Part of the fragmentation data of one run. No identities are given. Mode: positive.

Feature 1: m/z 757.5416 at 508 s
149.058 [74]; 151.966 [69]
158.971 [79]; 201.091 [72]
217.085 [90]; 218.070 [85]
250.197 [72]; 261.154 [88]
263.121 [75]; 265.952 [79]
279.177 [75]; 282.827 [75]
341.211 [69]; 346.203 [90]
401.224 [114]; 447.282 [87]
483.272 [68]; 485.280 [72]
501.280 [163]; 502.291 [137]
503.297 [81]; 504.288 [71]
557.355 [79]; 562.390 [81]
567.347 [77]; 641.963 [69]
687.525 [87]; 691.513 [71]
694.477 [82]; 704.443 [69]
705.816 [72]; 744.529 [79]
754.456 [79]; 755.512 [71]
755.593 [142]; 757.539 [1000]

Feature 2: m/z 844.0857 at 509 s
129.992 [55]; 226.946 [141]
236.992 [63]; 265.962 [141]
281.247 [65]; 283.258 [61]
311.963 [64]; 336.956 [53]
355.387 [50]; 362.930 [69]
362.966 [51]; 364.931 [70]
407.206 [62]; 469.932 [74]
472.893 [55]; 498.912 [87]
537.917 [62]; 567.901 [56]
698.503 [51]; 715.446 [52]
733.824 [53]; 748.675 [52]
773.509 [56]; 779.696 [52]
807.025 [53]; 808.596 [60]
810.124 [51]; 813.047 [50]
813.597 [53]; 814.198 [51]
835.989 [52]; 840.321 [54]
840.585 [70]; 841.588 [190]
842.573 [193]; 844.090 [1000]

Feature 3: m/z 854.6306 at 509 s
158.963 [259]; 182.164 [172]
208.111 [187]; 226.951 [625]
235.135 [240]; 237.011 [176]
239.236 [183]; 259.174 [183]
265.963 [259]; 342.171 [191]
351.719 [172]; 379.927 [180]
417.210 [180]; 429.250 [210]
487.319 [172]; 499.235 [180]
515.340 [187]; 527.308 [191]
531.311 [176]; 550.989 [172]
573.347 [195]; 587.391 [172]
599.667 [217]; 601.436 [273]
622.355 [187]; 651.501 [348]
665.944 [180]; 676.459 [202]
723.048 [202]; 755.667 [183]
765.576 [195]; 789.586 [176]
852.573 [300]; 853.048 [180]
853.093 [292]; 854.629 [1000]

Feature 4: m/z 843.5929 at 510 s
197.982 [34]; 216.912 [38]
225.112 [36]; 226.949 [72]
227.000 [48]; 229.959 [35]
233.124 [36]; 255.157 [38]
267.181 [35]; 271.103 [33]
320.222 [32]; 361.245 [34]
365.142 [74]; 434.988 [32]
447.915 [35]; 498.899 [58]
512.673 [32]; 536.399 [36]
559.998 [32]; 616.551 [40]
658.363 [34]; 706.474 [44]
719.562 [33]; 775.556 [42]
801.563 [35]; 807.579 [32]
820.533 [38]; 824.058 [40]
840.244 [35]; 841.589 [123]
841.909 [42]; 841.968 [37]
843.593 [1000]

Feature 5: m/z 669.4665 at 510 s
51.007 [39]; 149.020 [34]
158.962 [58]; 173.119 [33]
200.112 [32]; 201.157 [35]
215.126 [34]; 225.118 [35]
226.951 [83]; 237.119 [32]
265.966 [33]; 283.264 [53]
314.180 [35]; 317.177 [52]
341.337 [38]; 365.137 [69]
371.974 [35]; 377.239 [34]
380.250 [35]; 387.951 [39]
388.215 [40]; 391.271 [37]
416.323 [39]; 417.228 [74]
504.413 [33]; 525.858 [33]
537.389 [31]; 597.785 [45]
637.414 [37]; 641.230 [37]
654.954 [35]; 659.483 [42]
666.488 [71]; 667.482 [92]
667.939 [55]; 669.466 [1000]

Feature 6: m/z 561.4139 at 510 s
103.982 [51]; 153.052 [48]
185.150 [46]; 198.974 [58]
207.137 [45]; 211.094 [45]
231.993 [62]; 245.078 [50]
249.931 [57]; 261.145 [46]
271.155 [61]; 274.153 [62]
275.125 [44]; 275.148 [44]
277.147 [83]; 279.163 [46]
283.145 [44]; 307.111 [65]
307.181 [52]; 343.158 [70]
355.155 [47]; 372.170 [60]
382.444 [62]; 383.650 [48]
385.280 [44]; 395.211 [60]
415.309 [44]; 457.369 [46]
474.396 [44]; 515.369 [55]
522.758 [44]; 530.076 [52]
559.184 [72]; 559.414 [68]
559.523 [51]; 561.409 [1000]

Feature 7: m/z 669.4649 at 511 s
151.112 [24]; 158.965 [16]
214.156 [27]; 226.953 [68]
227.951 [14]; 229.013 [14]
265.961 [27]; 317.169 [16]
321.194 [18]; 324.255 [18]
345.232 [23]; 361.235 [24]
363.925 [18]; 385.205 [15]
387.220 [16]; 391.240 [28]
401.935 [20]; 415.195 [17]
415.286 [16]; 430.907 [16]
453.300 [15]; 453.334 [14]
457.339 [17]; 531.426 [15]
532.408 [19]; 570.397 [19]
601.473 [23]; 634.449 [14]
665.842 [14]; 666.473 [22]
666.936 [15]; 667.109 [27]
667.453 [24]; 667.491 [46]
669.465 [1000]

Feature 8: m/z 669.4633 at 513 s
128.953 [7]; 158.961 [14]
216.937 [8]; 226.950 [29]
233.073 [8]; 265.960 [12]
283.263 [11]; 311.304 [10]
312.300 [18]; 315.223 [8]
359.226 [9]; 370.203 [7]
386.263 [7]; 387.215 [7]
391.239 [8]; 401.929 [15]
627.350 [7]; 633.436 [8]
634.432 [8]; 652.526 [8]
666.466 [12]; 667.471 [14]
667.946 [8]; 669.463 [1000]

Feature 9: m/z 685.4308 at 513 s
110.883 [94]; 121.105 [74]
147.086 [72]; 155.070 [75]
158.963 [75]; 167.956 [75]
200.947 [83]; 204.105 [72]
226.951 [203]; 252.887 [80]
261.143 [161]; 264.933 [72]
311.303 [72]; 336.846 [71]
355.225 [69]; 357.154 [78]
373.239 [115]; 376.245 [69]
377.033 [83]; 387.246 [77]
399.222 [123]; 400.218 [104]
401.227 [296]; 402.237 [195]
403.231 [75]; 426.259 [94]
429.271 [74]; 431.266 [133]
516.369 [74]; 573.387 [68]
625.439 [71]; 625.956 [89]
631.430 [74]; 683.462 [132]
683.474 [74]; 685.436 [1000]

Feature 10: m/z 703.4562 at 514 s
127.928 [75]; 158.964 [347]
223.938 [77]; 226.952 [578]
265.962 [107]; 265.988 [74]
267.110 [71]; 294.942 [71]
362.924 [321]; 417.222 [101]
430.912 [195]; 431.283 [71]
443.261 [100]; 466.997 [73]
495.269 [96]; 548.495 [68]
551.331 [97]; 586.938 [70]
607.398 [142]; 608.415 [93]
615.456 [79]; 663.453 [145]
668.439 [123]; 668.950 [78]
669.465 [1000]; 669.968 [471]
670.092 [70]; 670.467 [451]
670.557 [77]; 671.448 [75]
683.475 [99]; 699.328 [70]
700.775 [75]; 701.413 [70]
701.496 [536]; 701.592 [90]

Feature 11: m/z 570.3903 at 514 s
126.106 [70]; 129.983 [68]
130.987 [78]; 133.119 [94]
151.039 [89]; 158.962 [98]
193.121 [68]; 197.972 [80]
201.153 [85]; 226.949 [241]
265.970 [115]; 275.166 [98]
275.204 [93]; 280.061 [72]
297.177 [73]; 301.177 [94]
309.156 [73]; 315.160 [72]
319.189 [70]; 361.131 [80]
362.911 [145]; 381.308 [78]
532.238 [70]; 534.341 [76]
562.008 [93]; 567.902 [86]
568.384 [68]; 570.391 [1000]

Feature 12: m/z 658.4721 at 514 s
115.111 [206]; 173.153 [163]
181.949 [123]; 185.131 [138]
215.155 [153]; 226.950 [173]
227.073 [183]; 231.195 [186]
232.193 [155]; 236.982 [135]
317.173 [268]; 330.252 [160]
371.243 [196]; 373.240 [231]
378.232 [226]; 401.229 [1000]
402.232 [276]; 403.287 [128]
404.246 [216]; 427.308 [208]
429.282 [178]; 453.080 [133]
495.255 [153]; 545.425 [196]
551.328 [286]; 551.377 [128]
589.443 [203]; 607.389 [246]
617.469 [165]; 621.433 [170]
654.487 [143]; 654.956 [321]
655.470 [331]; 656.451 [211]
656.497 [396]; 658.469 [629]

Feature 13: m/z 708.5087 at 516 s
186.017 [130]; 226.953 [126]
249.060 [114]; 283.265 [121]
307.108 [179]; 310.932 [126]
327.076 [225]; 365.134 [210]
383.141 [553]; 384.130 [370]
395.244 [145]; 415.268 [121]
439.203 [502]; 440.200 [268]
466.984 [135]; 495.261 [1000]
496.272 [418]; 496.330 [116]
551.321 [563]; 552.331 [430]
553.325 [145]; 607.395 [437]
608.393 [321]; 609.398 [164]
663.451 [592]; 664.454 [150]
669.462 [176]; 669.981 [116]
670.477 [375]; 705.498 [200]
705.817 [186]; 706.177 [181]
706.519 [159]; 706.801 [135]
706.848 [130]; 706.974 [121]

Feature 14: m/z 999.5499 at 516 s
149.095 [63]; 226.951 [89]
228.195 [71]; 231.802 [57]
237.790 [63]; 239.775 [69]
241.808 [59]; 249.114 [61]
265.965 [59]; 293.136 [59]
315.126 [67]; 319.188 [78]
333.168 [97]; 334.191 [61]
335.188 [166]; 336.177 [80]
337.105 [1000]; 337.210 [107]
338.110 [248]; 362.932 [109]
371.165 [56]; 373.252 [69]
403.172 [61]; 430.914 [124]
474.366 [62]; 484.983 [64]
551.167 [56]; 685.432 [461]
686.440 [210]; 687.422 [64]
688.570 [60]; 809.888 [56]
867.555 [57]; 963.738 [56]
968.510 [60]; 997.702 [90]

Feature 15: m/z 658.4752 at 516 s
47.992 [102]; 115.112 [114]
153.072 [95]; 155.123 [89]
173.154 [201]; 185.137 [87]
220.113 [92]; 226.952 [133]
230.125 [92]; 243.177 [95]
265.961 [95]; 293.340 [92]
401.227 [1000]; 401.288 [124]
402.234 [387]; 403.244 [112]
429.286 [111]; 439.197 [126]
488.331 [143]; 495.264 [129]
504.122 [97]; 551.325 [153]
561.396 [111]; 582.391 [109]
592.807 [118]; 593.445 [147]
601.232 [95]; 607.387 [119]
623.438 [102]; 626.645 [89]
654.943 [244]; 655.450 [213]
655.946 [136]; 656.439 [140]
656.484 [118]; 658.480 [477]

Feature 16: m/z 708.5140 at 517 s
80.094 [132]; 90.974 [193]
129.986 [313]; 232.885 [135]
251.048 [132]; 307.111 [156]
327.078 [328]; 328.078 [127]
359.178 [132]; 363.240 [130]
365.134 [139]; 383.142 [589]
383.454 [144]; 384.139 [242]
439.203 [665]; 440.213 [362]
495.270 [1000]; 496.271 [758]
500.309 [171]; 551.334 [621]
552.324 [227]; 605.484 [139]
607.391 [714]; 608.393 [252]
609.409 [156]; 661.659 [144]
663.458 [599]; 670.469 [154]
670.978 [291]; 687.148 [159]
705.476 [135]; 705.519 [132]
706.157 [191]; 706.479 [376]
706.521 [130]; 708.508 [205]

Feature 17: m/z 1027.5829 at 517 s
125.068 [20]; 180.812 [24]
226.950 [80]; 307.123 [21]
340.039 [20]; 361.276 [25]
362.246 [44]; 362.925 [21]
365.136 [1000]; 366.140 [250]
367.143 [58]; 367.203 [23]
475.780 [20]; 685.437 [179]
686.439 [71]; 687.440 [35]
1024.745 [25]; 1025.727 [22]

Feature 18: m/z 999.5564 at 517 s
129.989 [70]; 140.044 [37]
191.099 [36]; 226.956 [109]
260.134 [38]; 261.145 [39]
273.144 [46]; 277.155 [42]
282.728 [39]; 305.139 [42]
325.006 [42]; 333.205 [90]
334.208 [52]; 335.185 [60]
335.219 [55]; 337.108 [1000]
337.201 [59]; 338.107 [278]
339.112 [64]; 339.188 [39]
341.274 [41]; 365.142 [37]
403.252 [42]; 659.472 [37]
685.442 [192]; 686.443 [158]
687.432 [47]; 688.509 [47]
702.490 [36]; 719.464 [56]
745.500 [41]; 865.106 [39]
930.669 [45]; 995.699 [42]
997.641 [45]; 997.731 [98]

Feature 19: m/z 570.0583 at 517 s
127.082 [61]; 158.965 [89]
181.082 [64]; 219.138 [55]
226.954 [175]; 227.959 [56]
230.926 [55]; 233.055 [53]
265.961 [97]; 282.952 [51]
289.174 [53]; 294.941 [64]
295.214 [58]; 301.179 [74]
308.159 [57]; 315.187 [64]
320.910 [75]; 357.275 [84]
358.270 [60]; 362.934 [95]
362.987 [56]; 504.132 [60]
504.186 [55]; 505.387 [51]
506.384 [60]; 514.982 [53]
553.450 [57]; 566.419 [52]
566.868 [65]; 568.398 [56]
570.056 [1000]

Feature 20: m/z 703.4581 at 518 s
126.093 [66]; 129.988 [82]
158.967 [96]; 226.953 [677]
267.111 [65]; 295.935 [92]
307.185 [63]; 359.230 [62]
362.925 [218]; 363.934 [97]
365.138 [98]; 401.944 [70]
404.072 [67]; 418.241 [128]
430.913 [142]; 455.231 [70]
495.176 [66]; 495.269 [112]
542.849 [68]; 551.326 [85]
607.392 [85]; 659.089 [68]
663.450 [208]; 669.470 [801]
669.970 [1000]; 670.353 [63]
670.472 [523]; 670.899 [67]
670.980 [117]; 671.464 [67]
699.523 [92]; 700.158 [68]
700.446 [141]; 700.506 [70]
700.910 [71]; 701.498 [625]

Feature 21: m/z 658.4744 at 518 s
173.156 [403]; 183.068 [112]
226.950 [181]; 272.205 [129]
289.175 [104]; 301.217 [132]
333.194 [102]; 357.275 [102]
361.299 [117]; 375.215 [221]
377.241 [148]; 379.979 [112]
400.224 [100]; 401.230 [1000]
402.235 [257]; 403.241 [117]
429.290 [142]; 439.203 [174]
491.788 [102]; 495.273 [285]
515.880 [108]; 551.335 [214]
588.415 [125]; 589.454 [140]
593.448 [117]; 607.394 [363]
622.001 [115]; 626.418 [112]
638.425 [117]; 654.915 [102]
654.961 [130]; 655.449 [198]
655.597 [115]; 656.441 [164]
656.470 [155]; 658.474 [505]

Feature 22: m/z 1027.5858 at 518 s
141.009 [24]; 156.019 [26]
158.963 [45]; 179.915 [23]
181.956 [25]; 197.977 [24]
207.101 [39]; 226.953 [66]
229.080 [22]; 243.098 [28]
247.241 [31]; 265.981 [23]
296.925 [22]; 319.193 [41]
363.252 [21]; 364.181 [32]
365.137 [1000]; 366.142 [268]
367.138 [92]; 369.259 [34]
437.195 [27]; 449.215 [25]
516.391 [22]; 554.634 [22]
555.056 [25]; 568.331 [22]
609.267 [21]; 637.491 [28]
685.436 [161]; 686.439 [79]
828.221 [24]; 843.647 [27]
911.742 [24]; 1023.673 [28]
1024.213 [22]; 1025.746 [26]

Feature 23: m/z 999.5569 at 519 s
122.874 [34]; 180.852 [34]
226.957 [97]; 237.092 [40]
257.910 [38]; 273.103 [37]
303.191 [36]; 333.202 [35]
335.190 [85]; 335.217 [36]
336.108 [39]; 336.221 [45]
337.105 [1000]; 338.111 [127]
339.113 [36]; 341.129 [34]
378.887 [35]; 414.901 [34]
421.276 [34]; 423.221 [38]
430.906 [43]; 469.926 [35]
516.393 [35]; 553.359 [40]
649.429 [41]; 685.437 [193]
686.439 [167]; 717.517 [35]
731.526 [36]; 756.130 [37]
764.571 [55]; 780.531 [38]
928.263 [38]; 933.523 [36]
934.641 [44]; 997.727 [87]

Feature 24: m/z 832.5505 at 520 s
184.091 [89]; 187.814 [85]
208.080 [84]; 217.009 [108]
226.954 [239]; 247.006 [82]
275.119 [84]; 280.958 [98]
291.233 [84]; 311.217 [97]
321.234 [90]; 375.215 [77]
381.244 [77]; 419.209 [82]
425.921 [80]; 441.270 [84]
477.299 [107]; 481.470 [95]
529.312 [80]; 545.345 [169]
548.375 [90]; 562.529 [80]
581.399 [79]; 598.379 [80]
631.421 [97]; 679.454 [85]
679.522 [80]; 689.968 [79]
764.370 [82]; 764.562 [1000]
765.013 [79]; 765.566 [417]
803.507 [92]; 824.562 [82]
829.570 [151]; 830.606 [241]

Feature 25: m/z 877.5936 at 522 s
226.954 [293]; 265.962 [126]
313.174 [149]; 330.923 [124]
346.149 [87]; 362.927 [113]
401.941 [138]; 422.866 [113]
423.250 [86]; 430.917 [137]
457.193 [87]; 515.415 [93]
537.958 [106]; 580.561 [97]
604.203 [93]; 626.389 [109]
743.140 [89]; 833.839 [95]
842.590 [102]; 842.989 [111]
843.041 [89]; 843.329 [126]
843.422 [122]; 843.589 [760]
844.094 [1000]; 844.513 [91]
844.588 [526]; 845.095 [239]
848.774 [95]; 872.867 [97]
873.101 [91]; 873.621 [91]
874.101 [237]; 874.624 [135]
875.130 [104]; 875.618 [180]

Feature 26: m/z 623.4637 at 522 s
106.083 [215]; 110.966 [207]
121.100 [165]; 129.986 [203]
141.027 [188]; 145.992 [215]
158.965 [299]; 159.118 [192]
185.893 [161]; 187.142 [172]
209.086 [272]; 211.095 [824]
212.094 [207]; 226.960 [169]
239.185 [169]; 261.245 [215]
304.976 [161]; 310.274 [180]
311.284 [303]; 314.182 [241]
315.180 [234]; 315.204 [169]
337.208 [161]; 343.192 [199]
345.206 [180]; 381.213 [169]
477.234 [238]; 537.280 [161]
552.622 [161]; 553.382 [398]
578.062 [215]; 588.918 [165]
590.878 [184]; 620.449 [268]
621.448 [636]; 623.464 [1000]

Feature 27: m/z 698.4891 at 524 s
104.998 [52]; 170.877 [55]
193.136 [53]; 205.082 [55]
211.100 [59]; 226.950 [249]
272.201 [62]; 283.269 [57]
287.084 [69]; 307.025 [49]
312.309 [61]; 362.931 [84]
365.131 [51]; 388.147 [51]
399.222 [62]; 417.229 [79]
430.920 [112]; 442.352 [57]
445.297 [55]; 466.826 [59]
483.790 [49]; 504.199 [49]
535.400 [57]; 631.451 [55]
637.394 [55]; 637.896 [51]
657.430 [50]; 668.433 [50]
669.468 [90]; 695.013 [80]
696.494 [127]; 696.952 [50]
698.482 [1000]

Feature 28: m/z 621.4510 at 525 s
130.949 [39]; 158.966 [40]
164.921 [40]; 167.103 [40]
175.001 [41]; 178.876 [44]
199.893 [50]; 210.113 [35]
211.096 [70]; 212.977 [39]
216.921 [44]; 226.956 [39]
227.959 [38]; 254.219 [39]
265.022 [40]; 265.953 [34]
307.156 [37]; 314.002 [36]
317.163 [40]; 319.185 [46]
327.113 [39]; 341.180 [37]
362.229 [34]; 362.278 [36]
365.160 [49]; 414.010 [48]
433.341 [69]; 461.356 [47]
462.352 [39]; 480.869 [54]
491.660 [44]; 570.025 [53]
580.340 [45]; 617.511 [40]
619.458 [78]; 621.450 [1000]

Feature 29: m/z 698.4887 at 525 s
132.989 [19]; 140.080 [20]
185.105 [20]; 193.133 [19]
197.974 [35]; 226.951 [132]
285.278 [24]; 291.094 [20]
304.983 [28]; 308.309 [28]
362.931 [60]; 417.190 [20]
429.351 [19]; 430.920 [26]
435.346 [20]; 479.357 [20]
515.347 [19]; 539.430 [20]
580.436 [21]; 620.405 [22]
630.540 [23]; 631.470 [46]
631.550 [29]; 641.443 [23]
674.127 [20]; 679.232 [26]
694.555 [29]; 695.130 [22]
695.533 [24]; 695.590 [25]
695.729 [28]; 696.473 [30]
696.519 [31]; 696.971 [30]
698.489 [1000]

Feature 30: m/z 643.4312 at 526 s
106.960 [136]; 129.983 [141]
164.918 [177]; 233.077 [743]
234.085 [334]; 235.099 [129]
255.158 [113]; 270.243 [126]
281.135 [118]; 303.152 [123]
317.308 [134]; 319.196 [139]
345.209 [157]; 349.130 [121]
349.212 [129]; 359.195 [226]
361.235 [283]; 365.124 [291]
367.200 [116]; 385.244 [170]
386.277 [116]; 389.235 [216]
391.237 [144]; 395.322 [118]
412.381 [129]; 436.480 [144]
457.814 [126]; 472.796 [129]
523.332 [126]; 586.382 [116]
601.424 [134]; 632.410 [123]
640.955 [167]; 641.475 [134]
641.786 [141]; 643.432 [1000]

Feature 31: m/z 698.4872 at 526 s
158.966 [26]; 216.938 [14]
226.951 [46]; 247.161 [13]
265.965 [13]; 294.939 [24]
304.125 [11]; 308.863 [10]
311.294 [11]; 337.103 [19]
362.925 [24]; 386.229 [11]
430.915 [23]; 498.924 [11]
522.362 [10]; 574.886 [13]
610.380 [11]; 630.547 [23]
634.858 [19]; 660.988 [13]
673.786 [12]; 679.951 [12]
680.117 [11]; 692.354 [11]
693.144 [12]; 693.233 [10]
694.516 [11]; 695.506 [23]
695.676 [11]; 695.814 [11]
696.143 [12]; 696.437 [18]
696.506 [13]; 696.634 [11]
696.821 [11]; 698.487 [1000]

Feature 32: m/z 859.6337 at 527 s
129.990 [240]; 165.096 [250]
200.165 [225]; 211.054 [279]
226.948 [407]; 243.945 [260]
262.100 [221]; 330.260 [245]
347.241 [299]; 365.194 [235]
376.220 [250]; 376.270 [235]
379.924 [221]; 380.215 [225]
405.256 [221]; 428.308 [279]
430.916 [294]; 441.955 [284]
447.915 [289]; 531.418 [240]
545.414 [289]; 566.852 [235]
673.888 [225]; 721.586 [294]
726.508 [225]; 789.583 [284]
792.424 [284]; 815.609 [279]
818.417 [274]; 835.078 [270]
855.647 [510]; 856.592 [225]
856.651 [328]; 857.561 [760]
857.649 [608]; 859.632 [1000]

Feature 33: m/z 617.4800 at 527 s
164.924 [492]; 167.854 [199]
175.035 [254]; 209.079 [229]
217.132 [293]; 226.944 [408]
228.962 [254]; 241.935 [214]
243.940 [274]; 264.931 [264]
265.964 [333]; 305.172 [413]
307.237 [204]; 310.025 [199]
331.240 [288]; 335.178 [492]
337.107 [219]; 339.195 [204]
341.106 [204]; 359.212 [368]
361.235 [1000]; 362.237 [403]
362.927 [199]; 564.728 [298]
584.384 [219]; 605.893 [224]
613.573 [229]; 613.972 [244]
614.342 [214]; 614.458 [358]
614.756 [224]; 614.940 [204]
615.061 [308]; 615.436 [527]
615.495 [328]; 615.565 [219]

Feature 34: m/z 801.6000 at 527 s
177.103 [249]; 178.092 [254]
197.978 [270]; 226.951 [1000]
247.231 [286]; 265.961 [344]
273.189 [323]; 277.105 [265]
282.961 [280]; 294.944 [286]
299.840 [265]; 349.877 [302]
362.914 [423]; 365.133 [275]
381.321 [249]; 395.211 [275]
401.934 [349]; 430.282 [312]
430.918 [466]; 536.878 [259]
586.087 [254]; 589.394 [312]
653.062 [291]; 696.079 [286]
751.166 [265]; 764.545 [254]
767.021 [296]; 770.842 [513]
774.308 [286]; 779.179 [302]
780.495 [302]; 797.596 [312]
798.613 [519]; 799.564 [545]
799.684 [508]; 800.042 [386]

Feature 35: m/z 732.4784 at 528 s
158.965 [98]; 226.954 [219]
249.958 [60]; 265.961 [111]
279.074 [61]; 281.194 [59]
294.929 [72]; 320.186 [54]
362.922 [114]; 394.981 [55]
401.943 [55]; 403.244 [55]
519.085 [61]; 661.444 [68]
664.458 [67]; 691.494 [54]
698.487 [1000]; 698.612 [56]
698.987 [444]; 699.486 [468]
699.995 [168]; 700.490 [113]
701.450 [64]; 711.243 [61]
712.479 [66]; 728.507 [64]
728.524 [67]; 729.096 [69]
729.528 [126]; 729.601 [55]
729.999 [58]; 730.041 [55]
730.495 [82]; 730.532 [261]
730.820 [68]

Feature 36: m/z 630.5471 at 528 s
90.976 [165]; 120.992 [179]
158.963 [319]; 198.996 [165]
218.872 [172]; 226.133 [203]
226.953 [1000]; 231.049 [154]
261.147 [200]; 317.172 [235]
318.183 [175]; 319.162 [151]
329.248 [186]; 331.221 [158]
345.207 [709]; 346.212 [288]
349.207 [182]; 362.926 [193]
376.899 [179]; 377.235 [154]
387.253 [151]; 420.895 [158]
431.928 [207]; 463.861 [147]
507.910 [182]; 563.438 [172]
567.362 [147]; 567.879 [182]
609.044 [210]; 610.718 [147]
623.388 [172]; 627.465 [386]
627.944 [186]; 628.452 [189]
628.737 [203]; 630.541 [382]

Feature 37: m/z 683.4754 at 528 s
82.922 [177]; 129.985 [142]
147.113 [148]; 173.151 [256]
176.189 [151]; 185.134 [168]
221.780 [140]; 233.116 [157]
261.179 [145]; 263.150 [165]
265.955 [228]; 301.215 [148]
333.168 [140]; 362.925 [145]
363.288 [151]; 365.126 [217]
366.138 [242]; 385.408 [142]
401.233 [581]; 401.287 [151]
401.926 [194]; 402.231 [140]
404.295 [205]; 545.424 [202]
592.836 [157]; 603.618 [145]
622.113 [177]; 642.095 [151]
656.908 [145]; 661.928 [182]
670.427 [160]; 679.489 [234]
681.461 [407]; 681.502 [308]
681.592 [154]; 683.473 [1000]

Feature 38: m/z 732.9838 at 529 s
132.988 [61]; 158.966 [95]
189.160 [61]; 226.952 [119]
261.080 [63]; 284.915 [72]
294.945 [62]; 335.721 [69]
346.967 [73]; 362.925 [102]
392.082 [61]; 402.227 [61]
421.237 [96]; 430.912 [72]
480.331 [78]; 493.353 [70]
531.959 [64]; 615.491 [62]
617.041 [62]; 634.886 [69]
675.918 [62]; 690.785 [67]
690.827 [80]; 697.459 [66]
698.485 [1000]; 698.990 [913]
699.489 [424]; 699.996 [232]
700.108 [68]; 705.834 [75]
729.519 [85]; 729.830 [62]
730.531 [102]; 730.615 [77]
730.813 [96]; 731.048 [108]

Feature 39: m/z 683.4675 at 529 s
158.961 [224]; 159.139 [147]
181.122 [138]; 185.115 [141]
226.947 [172]; 231.196 [247]
233.161 [135]; 234.121 [149]
267.123 [149]; 341.863 [129]
342.054 [129]; 366.136 [250]
384.305 [141]; 401.234 [578]
402.231 [241]; 413.223 [144]
427.298 [129]; 435.333 [141]
481.247 [141]; 485.356 [152]
511.413 [135]; 524.355 [147]
543.404 [230]; 547.407 [152]
598.797 [138]; 614.502 [210]
622.928 [161]; 627.836 [138]
665.408 [190]; 665.561 [198]
669.950 [132]; 681.463 [310]
681.530 [207]; 683.468 [1000]

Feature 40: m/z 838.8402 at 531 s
157.105 [156]; 178.886 [145]
226.949 [1000]; 266.824 [137]
273.189 [145]; 294.936 [180]
321.871 [167]; 362.924 [331]
363.004 [132]; 363.929 [164]
430.912 [551]; 431.911 [132]
459.357 [142]; 460.871 [132]
469.979 [185]; 498.896 [137]
543.453 [142]; 566.888 [309]
569.860 [134]; 585.344 [126]
617.281 [129]; 617.948 [132]
634.880 [159]; 656.276 [137]
741.829 [145]; 759.569 [124]
767.564 [124]; 787.068 [124]
795.363 [140]; 801.628 [134]
835.554 [296]; 835.596 [169]
835.903 [126]; 836.073 [132]

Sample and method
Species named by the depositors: Homo sapiens
Mass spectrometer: maXis
Study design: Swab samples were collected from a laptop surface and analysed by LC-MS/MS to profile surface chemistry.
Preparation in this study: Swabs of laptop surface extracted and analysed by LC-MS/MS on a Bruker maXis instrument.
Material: laptop surface swab
Setting: laptop surface
Title: laptop v3
Keywords: Laptop
